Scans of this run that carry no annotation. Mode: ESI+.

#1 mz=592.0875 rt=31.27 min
- LARGE, >30%: 545.489, 547.486, 589.523, 590.551
- MEDIUM, 10-30%: 95.080, 101.064, 105.076, 288.203, 309.206, 353.209, 355.268, 397.262, 449.355, 459.277, 464.390, 549.511, 573.367, 574.415

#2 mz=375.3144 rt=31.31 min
- LARGE, >30%: 105.071, 109.108, 255.227, 263.233, 270.268, 284.301, 304.257, 325.277, 329.324, 337.277, 357.323, 357.416, 361.263, 373.261
- MEDIUM, 10-30%: 319.144, 332.226, 338.420, 373.397

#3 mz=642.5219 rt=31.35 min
- LARGE, >30%: 642.523
- SMALL, <10%: 117.096, 265.165, 284.265, 292.724, 301.276, 302.275, 309.192, 345.305, 367.243, 459.277, 477.399, 495.393, 535.430, 536.435, 625.478, 639.622, 640.595

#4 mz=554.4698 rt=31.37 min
- LARGE, >30%: 285.277, 329.309, 479.403, 537.441, 538.449
- MEDIUM, 10-30%: 286.282, 323.216, 327.203, 330.314, 341.214, 371.233, 373.324, 519.440, 539.440, 552.513
- SMALL, <10%: 283.181, 435.379, 551.643

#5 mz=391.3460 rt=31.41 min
- LARGE, >30%: 101.060, 255.230, 283.251
- MEDIUM, 10-30%: 102.065, 105.039, 117.084, 133.090, 146.808, 256.245, 268.262, 276.275, 280.262, 285.299, 347.310, 359.258, 372.267, 389.228, 389.313

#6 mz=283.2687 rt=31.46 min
- LARGE, >30%: 95.075, 97.092, 100.076, 110.119, 112.096, 114.110, 120.090, 122.125, 131.053, 135.122, 217.988, 249.807, 266.180, 281.103
- MEDIUM, 10-30%: 214.907

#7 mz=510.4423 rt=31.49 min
- LARGE, >30%: 285.278, 329.307, 435.378, 493.416
- MEDIUM, 10-30%: 133.086, 279.179, 297.190, 327.201, 330.312, 494.423
- SMALL, <10%: 117.095, 286.278, 391.348, 436.376, 465.424, 475.410, 507.451, 508.491

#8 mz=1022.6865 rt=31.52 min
- LARGE, >30%: 1022.685
- MEDIUM, 10-30%: 328.190, 352.253, 370.258, 441.281, 483.344, 671.441
- SMALL, <10%: 338.224, 342.209, 346.203, 353.250, 356.244, 395.269, 442.280, 465.335, 469.328, 484.348, 596.430

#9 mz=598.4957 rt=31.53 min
- LARGE, >30%: 598.498
- MEDIUM, 10-30%: 301.276
- SMALL, <10%: 89.056, 131.113, 257.250, 265.168, 302.275, 323.212, 345.303, 411.366, 433.353, 451.369, 452.367, 491.397, 492.408, 581.467, 582.463, 596.544

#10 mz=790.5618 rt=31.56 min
- LARGE, >30%: 369.379, 790.569
- MEDIUM, 10-30%: 295.692, 311.326, 339.320, 354.782, 383.347, 427.410, 603.541, 782.037, 782.548
- SMALL, <10%: 117.095, 133.091, 274.176, 376.808, 377.308, 783.057, 783.551

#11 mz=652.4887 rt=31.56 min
- LARGE, >30%: 309.280
- MEDIUM, 10-30%: 310.289, 635.485
- SMALL, <10%: 109.101, 117.093, 297.278, 300.233, 301.271, 307.263, 317.711, 341.341, 353.228, 357.353, 441.353, 605.479, 636.474, 639.496, 650.530

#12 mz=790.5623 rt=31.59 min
- LARGE, >30%: 790.573
- MEDIUM, 10-30%: 117.092, 311.333, 339.328, 369.378, 383.358, 427.398, 603.540, 782.048, 782.546, 783.055
- SMALL, <10%: 133.090, 265.164, 295.696, 309.192, 354.787, 376.813, 604.535

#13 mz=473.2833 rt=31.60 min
- LARGE, >30%: 471.372
- MEDIUM, 10-30%: 417.221
- SMALL, <10%: 309.306, 361.153, 418.231, 427.412, 457.291

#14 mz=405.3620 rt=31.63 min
- LARGE, >30%: 283.270
- MEDIUM, 10-30%: 111.130, 284.279, 403.310
- SMALL, <10%: 89.075, 111.024, 271.327, 279.230, 281.256, 286.238, 297.218, 299.274, 301.276, 315.278, 347.317, 349.261, 360.313, 363.359

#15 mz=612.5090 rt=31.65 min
- LARGE, >30%: 301.272, 345.300, 355.078, 363.312, 403.345, 415.256, 595.486, 596.474, 610.512, 612.508
- MEDIUM, 10-30%: 107.082, 257.249, 310.284, 356.083, 357.074, 404.349, 421.347, 597.477

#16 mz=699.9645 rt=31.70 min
- LARGE, >30%: 262.132, 265.169, 284.145, 309.277, 310.274, 311.323, 314.740, 315.291, 357.340, 369.372, 397.249, 427.409, 503.321, 681.546, 683.539, 685.521, 697.564, 697.616

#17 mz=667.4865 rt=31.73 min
- LARGE, >30%: 133.089, 265.167, 309.194, 313.310, 341.777, 353.223, 357.340, 658.972, 659.478, 667.485
- MEDIUM, 10-30%: 117.093, 295.697, 319.770, 342.280, 358.341, 397.255, 546.855, 547.354

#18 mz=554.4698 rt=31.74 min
- LARGE, >30%: 301.277, 554.471
- SMALL, <10%: 97.100, 111.120, 117.094, 131.106, 133.090, 257.246, 279.181, 302.279, 303.279, 345.300, 389.330, 407.344, 408.340, 447.370, 448.374, 537.440

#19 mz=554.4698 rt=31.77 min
- LARGE, >30%: 301.276, 554.471
- SMALL, <10%: 97.098, 111.119, 117.093, 131.107, 133.091, 257.248, 279.184, 302.278, 303.284, 319.287, 389.331, 407.342, 408.340, 447.377, 448.377, 537.440

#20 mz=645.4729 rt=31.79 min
- LARGE, >30%: 101.059, 133.087, 265.168, 309.193, 313.316, 341.779, 353.221, 357.341, 358.339, 397.247, 524.822, 636.957, 645.479
- MEDIUM, 10-30%: 117.094, 314.312, 363.792, 364.298, 441.281

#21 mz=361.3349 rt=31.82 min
- LARGE, >30%: 131.111, 305.179, 315.297, 347.318
- MEDIUM, 10-30%: 97.055, 101.062, 103.072, 108.095, 127.151, 132.078, 249.917, 257.237, 262.160, 275.123, 283.147, 331.213, 332.164, 359.310

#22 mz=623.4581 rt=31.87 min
- LARGE, >30%: 101.059, 133.089, 265.165, 309.198, 313.309, 353.221, 357.339, 397.238, 461.356, 621.494
- MEDIUM, 10-30%: 283.179, 311.258, 314.316, 327.205, 341.778, 358.347, 441.269, 502.818

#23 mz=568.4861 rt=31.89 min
- LARGE, >30%: 301.275
- MEDIUM, 10-30%: 302.280, 359.317, 371.227, 551.451
- SMALL, <10%: 97.098, 117.094, 297.280, 303.279, 319.284, 360.315, 377.335, 417.359, 418.363, 435.372, 552.452, 553.442, 566.494

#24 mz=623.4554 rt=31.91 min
- LARGE, >30%: 133.088, 265.166, 309.197, 313.313, 353.218, 357.341, 397.243, 441.273, 503.322
- MEDIUM, 10-30%: 117.092, 283.179, 314.311, 341.776, 358.340, 494.304, 502.813, 614.948, 615.450

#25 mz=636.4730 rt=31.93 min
- LARGE, >30%: 117.092, 133.069, 291.218, 349.257, 407.312, 465.343, 634.436
- MEDIUM, 10-30%: 115.077, 262.161, 283.269, 284.142, 311.301, 313.304, 357.348, 369.373, 425.317, 523.381, 633.460

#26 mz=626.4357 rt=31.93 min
- LARGE, >30%: 117.092, 133.088, 309.192, 313.309, 357.338
- MEDIUM, 10-30%: 265.166, 314.315, 327.200, 341.782, 353.221, 358.344, 397.247, 485.319, 494.303, 494.805, 502.817, 503.313, 615.443

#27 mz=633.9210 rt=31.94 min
- LARGE, >30%: 117.096, 133.076, 262.134, 283.261, 284.152, 291.215, 313.314, 341.344, 349.260, 367.287, 407.306, 465.353, 523.404, 631.471
- MEDIUM, 10-30%: 309.207, 357.339, 397.256, 424.312

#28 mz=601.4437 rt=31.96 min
- LARGE, >30%: 133.089, 309.197, 313.311, 353.221, 357.342, 397.246
- MEDIUM, 10-30%: 117.091, 265.161, 283.172, 327.213, 358.345, 371.224, 415.262, 441.273, 463.406, 480.814, 591.366, 599.523

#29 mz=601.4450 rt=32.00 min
- LARGE, >30%: 133.089, 309.196, 313.313, 353.218, 357.336, 397.251
- MEDIUM, 10-30%: 117.092, 265.164, 314.320, 327.212, 341.775, 358.340, 441.275, 472.298, 480.804, 547.336, 591.364, 601.445

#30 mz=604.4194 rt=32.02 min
- LARGE, >30%: 117.094, 133.087, 265.167, 309.192, 313.313, 353.219, 357.343, 397.246
- MEDIUM, 10-30%: 177.117, 314.321, 327.209, 358.340, 377.223, 441.278, 472.799, 481.303, 591.372, 602.513

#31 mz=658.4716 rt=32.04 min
- LARGE, >30%: 133.093, 265.164, 285.279, 291.220, 309.193, 329.305, 339.327, 353.221, 383.356, 459.286, 639.515, 649.970, 650.463, 656.531
- MEDIUM, 10-30%: 117.090, 384.358, 397.252, 640.512

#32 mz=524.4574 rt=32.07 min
- LARGE, >30%: 315.289, 522.601
- MEDIUM, 10-30%: 316.292, 327.208, 507.433
- SMALL, <10%: 283.209, 285.295, 298.339, 317.290, 328.207, 373.347, 374.331, 449.394, 477.414, 489.444, 508.428, 509.425, 521.460

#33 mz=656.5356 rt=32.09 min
- LARGE, >30%: 97.098, 111.119, 117.094, 133.089, 265.168, 309.199, 327.204, 329.304, 339.327, 353.216, 383.357, 397.247, 441.281, 459.289, 649.976, 650.470, 656.534
- MEDIUM, 10-30%: 525.344

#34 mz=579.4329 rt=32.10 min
- LARGE, >30%: 133.088, 265.166, 309.199, 313.310, 353.217, 357.341, 397.238
- MEDIUM, 10-30%: 117.092, 283.177, 327.200, 358.345, 359.288, 419.370, 441.280, 485.296, 503.311, 529.304, 547.338

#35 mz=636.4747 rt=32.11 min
- LARGE, >30%: 117.094, 133.085, 291.220, 309.201, 339.327, 349.264, 383.354, 397.250, 407.305, 465.341
- MEDIUM, 10-30%: 265.173, 283.254, 353.228, 408.311, 489.422, 523.397, 628.458, 634.444

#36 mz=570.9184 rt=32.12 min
- LARGE, >30%: 283.268, 301.279, 371.231, 553.443, 568.491
- MEDIUM, 10-30%: 109.098, 271.262, 291.216, 315.297, 327.210, 359.322, 372.250, 425.329, 435.364, 551.458, 552.465, 554.432
- SMALL, <10%: 417.361

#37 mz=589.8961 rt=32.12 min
- LARGE, >30%: 133.070, 570.476, 587.508
- MEDIUM, 10-30%: 105.071, 117.092, 283.259, 309.182, 313.310, 333.322, 353.214, 354.299, 379.270, 419.371, 545.460, 573.443, 585.282
- SMALL, <10%: 284.134, 335.273

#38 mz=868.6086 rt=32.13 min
- LARGE, >30%: 311.333, 369.380, 370.371
- MEDIUM, 10-30%: 283.270, 312.336, 341.337, 374.288, 389.823, 427.420, 431.995, 447.286, 607.954
- SMALL, <10%: 272.751, 418.338, 425.896, 443.344, 457.412, 485.455

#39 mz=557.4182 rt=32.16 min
- LARGE, >30%: 117.095, 133.088, 309.193, 313.307, 314.316, 353.224, 357.338, 371.229, 397.249, 428.261, 441.270, 503.314, 547.334, 554.555, 555.556
- MEDIUM, 10-30%: 265.162, 283.170, 459.283

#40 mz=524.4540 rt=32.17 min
- LARGE, >30%: 315.294, 522.599
- MEDIUM, 10-30%: 316.293, 327.204, 373.336, 507.435, 508.440
- SMALL, <10%: 103.073, 117.092, 131.111, 283.178, 285.282, 329.309, 391.334, 449.388, 450.395, 509.411, 521.488

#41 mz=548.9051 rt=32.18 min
- LARGE, >30%: 297.279, 298.348, 546.495
- MEDIUM, 10-30%: 105.067, 109.114, 296.331, 299.348, 329.260, 349.337, 511.464, 532.463
- SMALL, <10%: 103.057, 310.209, 419.237, 450.418, 481.226, 499.493, 529.446

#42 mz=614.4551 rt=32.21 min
- LARGE, >30%: 95.086, 133.087, 285.283, 309.192, 329.304, 339.332, 353.215, 383.352, 397.243, 415.253, 441.268, 595.487, 612.509
- MEDIUM, 10-30%: 111.117, 117.093, 265.166, 327.206, 340.330

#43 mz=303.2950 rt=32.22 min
- LARGE, >30%: 88.889, 134.100, 255.106, 274.188, 294.239

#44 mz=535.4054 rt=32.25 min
- LARGE, >30%: 133.089, 309.198, 313.306, 315.259, 353.221, 357.337, 373.294, 503.318, 533.501
- MEDIUM, 10-30%: 111.113, 117.089, 283.177, 299.256, 327.204, 343.285, 435.377, 459.269, 532.453

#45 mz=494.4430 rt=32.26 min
- LARGE, >30%: 494.445
- SMALL, <10%: 103.042, 107.068, 271.224, 281.176, 283.193, 285.271, 286.263, 301.281, 303.275, 315.283, 341.344, 359.317, 450.392, 451.403, 457.408, 477.398, 492.424

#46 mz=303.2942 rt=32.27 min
- LARGE, >30%: 90.046, 91.062, 102.089, 259.162, 285.235
- MEDIUM, 10-30%: 284.001

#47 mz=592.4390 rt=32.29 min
- LARGE, >30%: 109.099, 111.121, 133.089, 265.162, 283.167, 309.188, 339.331, 353.227, 383.356, 397.248, 415.269, 441.284, 485.304, 589.439, 590.429, 590.584
- MEDIUM, 10-30%: 284.288, 547.342

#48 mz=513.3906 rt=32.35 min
- LARGE, >30%: 117.094, 133.090, 265.157, 309.201, 313.308, 327.204, 353.226, 357.339, 397.255, 459.275, 467.420, 503.315, 510.453, 511.494
- MEDIUM, 10-30%: 283.171, 329.217, 384.367, 504.316

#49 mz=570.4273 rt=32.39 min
- LARGE, >30%: 133.087, 285.280, 329.306, 330.320, 371.236, 551.458, 552.446, 568.482
- MEDIUM, 10-30%: 111.116, 309.188, 327.205, 353.228, 383.366, 435.386, 441.274, 475.399, 547.335, 553.448

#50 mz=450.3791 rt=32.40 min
- LARGE, >30%: 87.042, 103.043, 285.250, 391.356, 433.346, 448.386, 450.383
- MEDIUM, 10-30%: 89.058, 109.099, 117.063, 283.260, 286.264, 347.313, 399.391, 417.366, 434.350
- SMALL, <10%: 387.196, 435.413

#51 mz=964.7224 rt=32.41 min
- LARGE, >30%: 964.728
- MEDIUM, 10-30%: 133.086, 341.343, 369.381, 948.704, 949.743
- SMALL, <10%: 117.095, 283.299, 311.338, 313.310, 338.799, 353.235, 370.366, 396.853, 427.404, 444.323, 457.414, 947.680

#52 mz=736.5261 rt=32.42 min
- LARGE, >30%: 736.528
- MEDIUM, 10-30%: 311.328, 341.339, 369.377, 370.372
- SMALL, <10%: 117.095, 171.148, 309.289, 312.331, 342.344, 427.426, 431.270, 599.458, 719.521, 720.503, 726.651, 733.529, 734.571

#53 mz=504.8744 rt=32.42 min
- LARGE, >30%: 432.267, 502.418
- MEDIUM, 10-30%: 125.053, 130.158, 133.076, 280.197, 293.214, 301.271, 320.149, 320.701, 359.204, 360.189, 360.322, 433.369, 459.389, 471.416, 488.372, 489.438

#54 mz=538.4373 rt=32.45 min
- LARGE, >30%: 103.037, 297.150, 313.307, 327.206, 357.343, 521.419, 535.505, 536.553
- MEDIUM, 10-30%: 117.107, 314.306, 329.309, 475.393, 493.456, 494.457, 495.485, 522.416, 523.419, 536.390

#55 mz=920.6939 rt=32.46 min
- LARGE, >30%: 283.309, 341.338, 369.385
- MEDIUM, 10-30%: 117.099, 291.222, 353.817, 370.385, 382.839, 399.357, 411.843, 457.437, 631.573, 905.680, 906.656
- SMALL, <10%: 316.277, 342.351, 400.377, 486.277

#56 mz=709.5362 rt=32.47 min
- LARGE, >30%: 117.090, 282.289, 283.266, 291.218, 349.268, 407.310, 694.678, 695.660, 706.611, 707.612
- MEDIUM, 10-30%: 291.736, 311.285, 341.343, 350.294, 389.271, 465.346, 523.396, 676.678

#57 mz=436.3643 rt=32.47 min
- LARGE, >30%: 394.407
- MEDIUM, 10-30%: 103.072, 343.323, 361.353, 362.322, 395.416, 419.355, 421.391, 434.366
- SMALL, <10%: 96.081, 107.088, 283.259, 285.283, 308.228, 315.282, 377.387, 402.355, 412.016

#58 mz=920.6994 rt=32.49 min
- LARGE, >30%: 283.305, 311.327, 341.351, 342.350, 382.845, 905.674
- MEDIUM, 10-30%: 117.092, 284.304, 291.229, 357.362, 369.370, 370.387, 399.386, 411.877, 427.421, 457.431, 591.528, 631.554

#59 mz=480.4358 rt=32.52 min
- LARGE, >30%: 271.261, 329.313, 347.320, 463.400, 478.434
- MEDIUM, 10-30%: 272.246, 283.179, 285.288, 330.310, 348.320, 405.356, 425.342, 445.368, 464.425, 465.394, 477.412
- SMALL, <10%: 133.088, 299.319

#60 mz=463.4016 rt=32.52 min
- LARGE, >30%: 297.283, 301.279, 377.345, 461.384, 463.396
- MEDIUM, 10-30%: 298.287, 359.326
- SMALL, <10%: 96.088, 101.064, 105.060, 111.110, 260.114, 317.269, 336.194, 342.313, 352.327, 449.405, 461.194

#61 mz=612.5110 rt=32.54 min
- LARGE, >30%: 612.513
- MEDIUM, 10-30%: 301.277
- SMALL, <10%: 117.094, 257.254, 279.183, 280.190, 302.281, 303.279, 345.305, 389.327, 390.330, 407.342, 408.340, 447.373, 448.371, 465.388, 505.412, 595.484

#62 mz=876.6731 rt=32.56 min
- LARGE, >30%: 133.115, 283.320, 297.281, 310.192, 323.196, 399.258, 415.363, 427.447, 457.412, 490.537, 499.801, 529.338, 551.503, 637.404, 654.245, 746.549, 860.652, 861.644

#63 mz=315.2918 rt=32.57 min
- LARGE, >30%: 268.193, 268.273, 279.257, 296.280, 313.153, 313.381

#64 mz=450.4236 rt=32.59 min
- LARGE, >30%: 450.420
- MEDIUM, 10-30%: 315.298, 405.353, 448.374
- SMALL, <10%: 69.084, 109.102, 259.203, 275.278, 284.163, 299.249, 316.892, 347.294, 358.287, 380.278, 390.304, 398.404, 400.436, 415.496

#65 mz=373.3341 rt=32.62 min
- LARGE, >30%: 268.229, 284.283, 298.136, 329.187, 341.214, 344.215, 357.217, 371.243
- MEDIUM, 10-30%: 90.985, 283.165, 371.747

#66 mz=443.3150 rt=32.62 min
- LARGE, >30%: 427.336, 441.375
- MEDIUM, 10-30%: 218.220, 303.218, 327.396, 335.285, 341.158, 342.302, 372.236, 389.338, 396.259, 398.366, 401.323, 409.336, 409.463, 411.323, 413.739, 425.332

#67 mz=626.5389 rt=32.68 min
- LARGE, >30%: 301.275
- MEDIUM, 10-30%: 302.275, 359.316, 609.495
- SMALL, <10%: 117.083, 319.287, 320.274, 353.219, 360.317, 361.324, 377.314, 415.265, 416.278, 435.384, 436.350, 475.383, 610.499, 624.513

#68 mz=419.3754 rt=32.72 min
- LARGE, >30%: 315.295
- MEDIUM, 10-30%: 111.121, 131.117, 405.341
- SMALL, <10%: 89.055, 111.039, 255.168, 270.251, 281.203, 294.215, 296.202, 316.292, 318.208, 333.285, 365.306, 373.332, 375.343, 376.323

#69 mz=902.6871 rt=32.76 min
- LARGE, >30%: 283.116, 317.182, 339.295, 446.840, 466.348, 547.888, 563.351, 598.503, 607.943, 637.409, 656.508, 664.400, 886.673, 887.639, 900.774
- MEDIUM, 10-30%: 368.748, 899.821
- SMALL, <10%: 649.649

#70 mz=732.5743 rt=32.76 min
- LARGE, >30%: 732.572
- MEDIUM, 10-30%: 369.368, 603.407, 715.544
- SMALL, <10%: 277.224, 309.269, 311.338, 370.392, 427.408, 445.425, 485.468, 491.296, 604.406, 713.540, 716.536, 717.514, 729.643, 730.591

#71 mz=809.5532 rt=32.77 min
- LARGE, >30%: 369.376, 793.690, 809.548
- MEDIUM, 10-30%: 284.725, 311.329, 312.349, 321.777, 322.194, 341.354, 370.373, 427.406, 481.384
- SMALL, <10%: 121.097, 125.092, 163.116, 309.234, 311.671, 485.333

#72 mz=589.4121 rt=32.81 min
- LARGE, >30%: 589.415
- SMALL, <10%: 95.052, 257.220, 261.214, 277.209, 313.279, 326.152, 367.126, 465.459, 586.208, 586.451, 586.858, 587.527

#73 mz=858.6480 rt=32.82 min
- LARGE, >30%: 842.620, 843.623
- MEDIUM, 10-30%: 253.292, 279.258, 339.336, 341.351, 347.199, 354.838, 369.378, 388.335, 397.270, 457.433, 530.307, 592.360, 687.341, 745.440, 844.609, 854.902

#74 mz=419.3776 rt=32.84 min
- LARGE, >30%: 103.068, 109.101, 131.107, 277.198, 285.277, 291.299, 315.298, 333.297, 365.268, 399.317, 405.368, 417.310
- MEDIUM, 10-30%: 295.225, 334.344, 366.251, 382.328, 386.289, 388.316

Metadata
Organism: Micromonospora craterilacus
MS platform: micrOTOF-Q II
Preparation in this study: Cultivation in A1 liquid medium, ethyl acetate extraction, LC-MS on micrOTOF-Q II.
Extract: ethyl acetate
Material: culture extract
Medium: A1 liquid medium
Study: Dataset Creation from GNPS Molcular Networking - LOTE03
